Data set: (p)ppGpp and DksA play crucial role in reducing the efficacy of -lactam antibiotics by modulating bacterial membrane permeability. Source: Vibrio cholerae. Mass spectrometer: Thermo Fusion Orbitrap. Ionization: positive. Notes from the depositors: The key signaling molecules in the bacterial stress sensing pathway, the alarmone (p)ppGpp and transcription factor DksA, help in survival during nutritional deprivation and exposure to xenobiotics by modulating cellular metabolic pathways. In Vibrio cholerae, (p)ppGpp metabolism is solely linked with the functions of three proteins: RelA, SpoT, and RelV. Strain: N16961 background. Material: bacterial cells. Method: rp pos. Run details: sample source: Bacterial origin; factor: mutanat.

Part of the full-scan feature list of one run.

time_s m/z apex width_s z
235 152.057 2.5e6 7 1
235 252.109 2.9e5 5 1
235 285.096 2.2e5 5 -
235 353.041 5.5e4 7 -
235 153.054 5.2e4 11 -
236 567.191 7.6e5 7 1
236 402.235 6.4e4 7 -
238 306.081 2.1e5 7 1
238 574.162 1.6e5 7 1
242 375.115 3.0e5 7 1
245 268.104 2.3e5 7 -
247 275.075 2.5e5 7 -
247 376.102 8.3e4 9 -
247 293.153 5.5e4 9 -
249 137.133 5.9e5 521 -
249 664.231 9.1e4 12 1
249 367.178 5.7e4 5 -
251 290.171 5.0e4 7 -
252 495.657 1.0e5 7 2
252 251.150 6.0e4 7 -
254 217.155 1.3e5 5 -
254 270.181 4.8e4 7 -
256 356.120 1.1e5 14 1
256 793.274 5.8e4 12 1
258 285.083 1.7e5 5 -
258 263.070 1.4e5 7 -
258 345.213 6.7e4 7 1
259 597.678 5.6e5 7 2
259 608.670 2.2e5 7 2
259 619.661 8.9e4 7 2
259 616.652 5.5e4 5 2
263 573.191 3.2e6 5 1
263 276.108 2.4e6 7 1
263 298.090 1.3e6 9 1
263 551.209 5.6e5 5 -
263 314.064 8.3e4 7 -
263 360.060 7.1e4 5 -
263 737.320 6.9e4 5 -
263 321.166 6.0e4 9 -
263 437.177 6.0e4 7 -
